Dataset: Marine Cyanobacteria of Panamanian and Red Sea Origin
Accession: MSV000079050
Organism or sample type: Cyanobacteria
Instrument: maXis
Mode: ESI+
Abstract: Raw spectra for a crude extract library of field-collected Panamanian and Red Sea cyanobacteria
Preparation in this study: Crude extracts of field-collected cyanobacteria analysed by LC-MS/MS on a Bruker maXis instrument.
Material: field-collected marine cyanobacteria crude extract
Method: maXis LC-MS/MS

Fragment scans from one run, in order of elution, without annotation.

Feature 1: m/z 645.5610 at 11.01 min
155.1423 (43) 163.0747 (51) 219.1056 (48) 246.1529 (42) 252.1672 (42) 265.1091 (68) 268.1026 (37) 286.2073 (38) 286.2586 (52) 315.8748 (54) 318.1761 (41) 364.1942 (57) 399.4118 (48) 401.4135 (50) 422.2700 (50) 467.4833 (50) 468.4515 (38) 472.2784 (49) 521.3428 (50) 630.4355 (42) 640.9006 (45) 642.4204 (54) 642.4958 (48) 643.3300 (53) 643.4592 (63) 643.5098 (167) 643.5504 (63) 645.5531 (999)

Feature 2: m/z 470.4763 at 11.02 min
105.0682 (50) 134.0936 (63) 397.3595 (94) 398.3625 (76) 400.3955 (114) 402.4136 (95) 403.4090 (73) 427.2953 (73) 467.3442 (54) 467.4301 (168) 468.4540 (165) 470.4730 (999)

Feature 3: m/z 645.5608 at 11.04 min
159.0833 (39) 193.0811 (53) 210.0662 (37) 213.1113 (35) 221.1447 (42) 223.0993 (47) 234.1497 (48) 241.1037 (62) 254.1536 (40) 257.1316 (38) 262.1399 (53) 267.0867 (48) 274.1401 (42) 302.1375 (79) 364.1859 (34) 416.1989 (46) 529.3430 (53) 584.3860 (63) 586.4067 (63) 590.3737 (52) 628.4927 (48) 642.4185 (38) 642.5112 (73) 643.4237 (36) 643.4806 (67) 643.5020 (63) 643.5137 (99) 645.5543 (999)

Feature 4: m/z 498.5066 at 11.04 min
105.0734 (48) 157.1000 (55) 171.1080 (75) 239.0735 (54) 241.1092 (41) 311.2878 (36) 325.7203 (62) 425.3861 (56) 426.4090 (189) 427.4223 (60) 428.4290 (136) 429.4338 (49) 442.4284 (61) 479.3925 (97) 480.3931 (49) 492.3592 (53) 495.2399 (43) 495.3226 (35) 495.3857 (93) 495.4733 (77) 496.2451 (74) 496.4877 (702) 498.5024 (999)

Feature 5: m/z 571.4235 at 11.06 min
105.0694 (174) 107.0855 (84) 144.0803 (157) 153.0560 (106) 161.0618 (77) 163.0735 (181) 166.0955 (61) 179.0724 (97) 181.0467 (103) 200.1308 (96) 207.0640 (98) 209.0793 (107) 235.0629 (95) 238.1414 (61) 264.2644 (76) 287.1411 (72) 294.2065 (79) 313.2844 (82) 314.2084 (74) 327.1497 (112) 377.2125 (83) 428.4272 (76) 568.4045 (65) 568.4796 (139) 569.3146 (139) 569.4077 (105) 569.4901 (204) 571.4154 (999)

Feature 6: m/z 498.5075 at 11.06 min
95.0854 (54) 105.0676 (35) 117.0929 (53) 157.1235 (62) 195.8033 (53) 333.2813 (40) 342.3149 (39) 426.4088 (81) 427.4117 (81) 428.4261 (165) 429.4241 (39) 431.3581 (51) 472.7722 (41) 478.3875 (38) 479.3916 (60) 495.2526 (42) 495.3078 (79) 495.4749 (55) 496.4012 (45) 496.4867 (589) 498.5044 (999)

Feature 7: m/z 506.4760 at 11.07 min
105.0666 (129) 107.0875 (84) 134.0958 (117) 150.1307 (75) 162.1337 (76) 177.1122 (51) 195.0388 (73) 286.2531 (73) 291.2838 (75) 311.2910 (76) 312.2971 (95) 356.3231 (116) 382.3284 (78) 394.8577 (78) 400.3839 (48) 402.4120 (57) 439.4115 (69) 440.4270 (333) 467.3412 (80) 471.3318 (61) 489.3218 (50) 490.3718 (56) 491.4063 (50) 503.3353 (89) 504.3289 (87) 504.3647 (64) 504.4554 (999) 506.4697 (876)

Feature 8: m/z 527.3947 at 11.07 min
105.0714 (199) 137.0606 (151) 165.0539 (88) 176.0725 (105) 183.0638 (267) 223.1125 (145) 223.1525 (90) 312.3275 (114) 378.2312 (103) 384.7432 (156) 389.3052 (125) 395.2293 (134) 463.3438 (94) 481.3182 (94) 485.3949 (96) 494.4771 (94) 506.4037 (96) 509.3228 (85) 524.5006 (294) 525.2170 (123) 525.2830 (243) 525.3682 (151) 525.3969 (171) 525.4664 (248) 525.5174 (142) 527.3926 (999)

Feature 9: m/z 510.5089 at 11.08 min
105.0686 (19) 109.0981 (6) 111.1152 (8) 122.1014 (5) 134.0949 (8) 137.0480 (5) 142.9391 (11) 156.0631 (5) 162.1335 (9) 216.1717 (5) 286.2570 (7) 300.2686 (7) 356.3340 (17) 384.3588 (7) 404.8988 (5) 407.3395 (7) 411.3674 (6) 440.4235 (108) 440.4825 (7) 441.4282 (40) 442.4391 (15) 492.4172 (7) 494.4076 (6) 507.4028 (6) 507.4735 (16) 508.3241 (6) 508.4854 (52) 510.5037 (999)

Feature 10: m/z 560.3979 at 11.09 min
105.0666 (105) 134.0947 (69) 151.0754 (461) 179.0697 (592) 183.1248 (71) 197.0803 (361) 198.0815 (102) 219.0632 (91) 221.0831 (70) 236.1299 (84) 239.0956 (108) 241.0727 (102) 257.1019 (165) 339.1043 (72) 358.2101 (69) 388.2458 (74) 391.2125 (117) 446.2441 (80) 448.2666 (164) 492.4787 (91) 503.3296 (160) 541.3805 (97) 544.4443 (70) 557.3931 (124) 557.4935 (154) 558.3804 (253) 558.5009 (362) 560.3914 (999)

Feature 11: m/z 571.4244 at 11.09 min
119.0810 (115) 121.0992 (88) 132.1223 (91) 144.0630 (131) 145.1095 (91) 161.0576 (136) 163.0730 (157) 181.0488 (303) 189.0552 (147) 199.1315 (134) 207.0644 (141) 209.0811 (124) 218.1289 (92) 235.0627 (172) 238.1451 (134) 253.0718 (762) 254.0725 (178) 279.2354 (105) 309.1321 (141) 327.1445 (290) 438.2856 (110) 494.3475 (101) 568.4175 (159) 568.4822 (224) 569.3408 (134) 569.3906 (336) 569.5048 (169) 571.4166 (999)

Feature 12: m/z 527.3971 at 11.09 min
67.0867 (74) 105.0709 (121) 137.0560 (67) 149.1355 (68) 165.0854 (57) 175.1346 (76) 181.1508 (56) 183.0656 (86) 184.0671 (72) 187.1117 (61) 223.1141 (61) 299.1597 (74) 311.2968 (104) 342.3527 (76) 364.2731 (90) 412.3522 (74) 439.3454 (80) 454.4470 (76) 485.3794 (77) 506.4155 (64) 524.3227 (61) 524.5233 (205) 524.8121 (77) 525.2968 (121) 525.3811 (98) 525.4564 (116) 525.5137 (129) 527.3915 (999)

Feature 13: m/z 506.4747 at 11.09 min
50.9916 (75) 95.0891 (86) 105.0704 (97) 126.0970 (64) 139.0881 (76) 144.0763 (73) 192.1426 (66) 205.1839 (51) 311.2946 (130) 311.8996 (76) 312.2994 (119) 331.2140 (52) 356.3255 (95) 383.2960 (67) 402.4162 (102) 438.4038 (102) 440.4205 (347) 440.4758 (77) 441.4221 (52) 489.3856 (81) 492.3953 (53) 503.3489 (53) 504.3170 (51) 504.4571 (813) 506.4709 (999)

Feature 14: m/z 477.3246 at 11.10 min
109.1013 (98) 147.1120 (70) 151.0823 (74) 153.0564 (61) 161.0959 (71) 225.1058 (58) 418.7780 (71) 444.3487 (50) 458.3299 (85) 463.3880 (71) 463.4405 (78) 475.3617 (80) 475.4924 (85) 477.3187 (999)

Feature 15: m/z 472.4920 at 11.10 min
134.0989 (67) 153.0533 (91) 171.0644 (83) 283.1905 (99) 333.2097 (74) 400.3997 (225) 402.4095 (73) 411.3663 (56) 418.4078 (75) 437.4297 (161) 440.1142 (50) 452.3542 (51) 454.4297 (78) 469.3446 (56) 469.9301 (52) 470.3730 (50) 470.4711 (827) 470.5488 (125) 472.4858 (999)

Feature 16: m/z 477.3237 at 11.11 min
105.0726 (18) 153.0547 (36) 171.0633 (26) 206.0925 (12) 225.1129 (25) 311.2940 (24) 365.1949 (13) 379.2929 (11) 405.2216 (13) 409.1679 (17) 411.3622 (11) 461.0845 (21) 474.3309 (12) 474.4520 (11) 474.4936 (20) 475.2978 (18) 475.3682 (27) 477.3176 (999)

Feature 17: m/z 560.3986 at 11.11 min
105.0689 (48) 149.0578 (46) 151.0750 (135) 152.0773 (36) 161.0530 (39) 179.0709 (202) 180.0738 (89) 197.0801 (285) 198.0852 (39) 236.1258 (68) 239.0933 (56) 257.1003 (57) 276.1165 (37) 279.0816 (39) 336.1415 (58) 369.2281 (54) 391.2055 (91) 448.2685 (93) 451.2280 (51) 503.3323 (43) 555.4489 (37) 557.4047 (42) 557.4429 (61) 557.4948 (56) 558.3743 (383) 558.4431 (36) 558.4932 (113) 560.3903 (999)

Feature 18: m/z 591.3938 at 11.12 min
95.0853 (29) 105.0700 (47) 120.0945 (36) 133.1064 (40) 141.0677 (43) 148.1099 (35) 279.0953 (22) 313.2357 (36) 324.2065 (40) 349.1303 (37) 353.1504 (39) 366.1495 (23) 367.1378 (41) 461.2496 (35) 477.2483 (32) 479.2589 (140) 480.2598 (39) 521.3886 (26) 569.7844 (35) 571.4081 (23) 578.4974 (31) 588.4098 (33) 588.4630 (40) 589.4302 (36) 589.5093 (67) 591.3859 (999)

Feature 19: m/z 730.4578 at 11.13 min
227.1422 (59) 260.1624 (75) 272.1622 (105) 278.1707 (62) 282.1474 (56) 288.1583 (61) 300.1595 (96) 306.1683 (116) 319.1498 (76) 324.1800 (122) 328.1532 (125) 346.1645 (198) 347.1661 (75) 477.3186 (75) 498.2747 (75) 531.2849 (61) 558.2995 (90) 560.3234 (54) 563.3437 (58) 610.4063 (127) 611.4143 (54) 618.3238 (75) 670.4269 (260) 670.4966 (56) 671.4211 (88) 672.4434 (95) 727.5856 (63) 730.4473 (999)

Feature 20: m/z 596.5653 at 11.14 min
95.0813 (360) 105.0742 (372) 109.1039 (316) 145.0986 (298) 215.1020 (521) 217.0844 (521) 233.0785 (292) 236.1222 (515) 261.1114 (292) 271.1591 (378) 273.2172 (310) 279.1220 (292) 294.1402 (577) 297.0995 (701) 297.2443 (310) 311.3033 (285) 406.2039 (366) 481.2911 (490) 561.4730 (298) 593.2009 (478) 593.3431 (471) 593.3951 (800) 593.4916 (354) 594.3229 (292) 594.3973 (825) 594.4695 (378) 594.5109 (298) 594.5208 (999)

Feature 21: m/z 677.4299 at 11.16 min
126.0691 (36) 137.0481 (34) 167.1119 (32) 197.0574 (32) 205.0802 (55) 219.0876 (33) 235.0888 (42) 244.2172 (37) 250.1581 (36) 251.0974 (66) 259.0975 (39) 279.0852 (90) 297.1041 (41) 344.2489 (32) 393.1480 (74) 491.2202 (49) 505.2724 (142) 554.8962 (33) 561.3397 (39) 565.2992 (60) 617.3998 (116) 618.3983 (68) 674.3965 (61) 674.4704 (35) 674.5326 (46) 675.4593 (75) 675.6445 (44) 677.4227 (999)

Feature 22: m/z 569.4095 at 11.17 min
135.0803 (113) 144.0844 (97) 153.0544 (94) 161.0599 (308) 162.0647 (90) 163.0758 (304) 179.0689 (148) 181.0491 (297) 182.0620 (101) 189.0548 (111) 191.0706 (103) 207.0677 (284) 208.0687 (143) 209.0794 (176) 210.0850 (93) 235.0583 (291) 253.0706 (999) 254.0756 (229) 271.0815 (112) 285.2784 (92) 309.1304 (233) 310.1360 (103) 327.1467 (279) 383.2066 (142) 566.3730 (104) 566.5029 (151) 567.3849 (100) 567.4547 (113)

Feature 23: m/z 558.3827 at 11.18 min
151.0728 (56) 179.0712 (39) 181.1239 (49) 190.1218 (37) 197.0789 (51) 199.1000 (34) 208.1353 (35) 236.1294 (81) 254.1383 (51) 257.1038 (54) 272.1209 (41) 303.2192 (31) 305.1667 (41) 334.1301 (89) 335.1335 (30) 366.2680 (33) 370.2384 (37) 372.1851 (41) 388.2451 (42) 442.4447 (34) 446.2526 (141) 447.2495 (48) 448.2678 (113) 512.8090 (32) 525.3646 (31) 556.3012 (30) 556.4901 (43) 558.3764 (999)

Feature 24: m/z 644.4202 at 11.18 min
135.1180 (53) 205.1221 (57) 216.1022 (51) 216.1399 (87) 217.1242 (67) 223.0958 (139) 234.1481 (78) 261.1332 (53) 262.1438 (107) 274.1419 (87) 280.1565 (153) 302.1385 (120) 320.1482 (64) 362.1519 (58) 452.2989 (54) 472.2642 (128) 473.2694 (67) 475.2906 (50) 477.3139 (112) 532.2909 (62) 534.3115 (74) 584.3910 (182) 585.3936 (78) 586.4055 (185) 588.4000 (49) 641.4507 (87) 642.4509 (165) 644.4108 (999)

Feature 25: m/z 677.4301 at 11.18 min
171.1000 (60) 189.0938 (73) 231.1732 (85) 267.1725 (57) 279.0839 (131) 295.2462 (92) 393.1559 (96) 421.3775 (92) 445.2729 (63) 449.2297 (63) 467.3838 (60) 487.2676 (75) 505.2768 (276) 506.2805 (66) 507.2812 (65) 565.2982 (62) 566.4475 (87) 617.4044 (180) 618.4149 (102) 619.4213 (62) 651.5453 (77) 673.5634 (74) 674.4470 (155) 674.5566 (83) 674.9233 (59) 675.3660 (105) 675.4973 (177) 677.4245 (999)

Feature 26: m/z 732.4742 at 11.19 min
163.0747 (122) 165.0847 (92) 184.0750 (126) 191.1107 (161) 260.1630 (205) 270.1460 (110) 279.1296 (125) 288.1664 (92) 300.1639 (95) 306.1707 (198) 307.1811 (109) 328.1548 (132) 346.1611 (160) 347.1718 (129) 477.3184 (103) 500.2923 (95) 561.3265 (122) 612.4197 (129) 620.3511 (112) 649.4711 (95) 659.3947 (93) 670.4196 (140) 672.4434 (159) 673.4629 (174) 729.4672 (96) 730.4522 (719) 730.5933 (159) 732.4636 (999)

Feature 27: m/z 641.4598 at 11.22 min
205.0836 (319) 205.1190 (452) 216.1376 (517) 217.1196 (388) 223.0942 (375) 234.1467 (667) 235.1314 (435) 260.1327 (331) 262.1484 (495) 278.1429 (556) 280.1543 (487) 281.1575 (310) 296.1442 (331) 298.1721 (366) 340.1713 (435) 360.1421 (577) 467.2932 (396) 472.2693 (344) 474.2819 (327) 477.3174 (620) 477.4639 (297) 478.3230 (426) 532.2902 (396) 584.3947 (400) 586.4121 (461) 638.4817 (422) 639.4389 (827) 639.4938 (999)

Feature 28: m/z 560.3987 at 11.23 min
105.0697 (75) 135.0799 (109) 142.0804 (70) 151.0756 (80) 163.1170 (104) 171.0780 (81) 179.0707 (143) 180.0828 (108) 180.1348 (77) 197.0806 (241) 208.1308 (99) 234.1096 (87) 236.1289 (173) 276.1178 (77) 305.1693 (86) 334.1238 (81) 388.2444 (249) 389.2444 (130) 446.2485 (145) 448.2715 (104) 500.3683 (104) 501.3757 (93) 544.4641 (84) 557.4132 (102) 557.4304 (107) 557.4826 (91) 558.3737 (999) 558.5024 (292)

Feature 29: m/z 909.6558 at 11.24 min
162.0701 (507) 173.0771 (445) 283.1404 (500) 450.2165 (500) 458.3362 (297) 477.3229 (999) 478.3154 (531) 511.4755 (468) 560.4017 (601) 678.4448 (461) 821.5023 (343) 905.5215 (297) 905.6877 (749) 906.6122 (429) 906.6962 (328) 907.5989 (796)

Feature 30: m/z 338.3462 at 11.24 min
107.0688 (132) 134.0960 (999) 135.0997 (276) 180.1180 (114) 190.1752 (139) 192.8144 (132) 210.1239 (128) 231.1111 (137) 256.2643 (151) 266.1886 (276) 267.1959 (355) 268.1992 (121) 335.7618 (88) 336.2498 (197) 336.3231 (221)
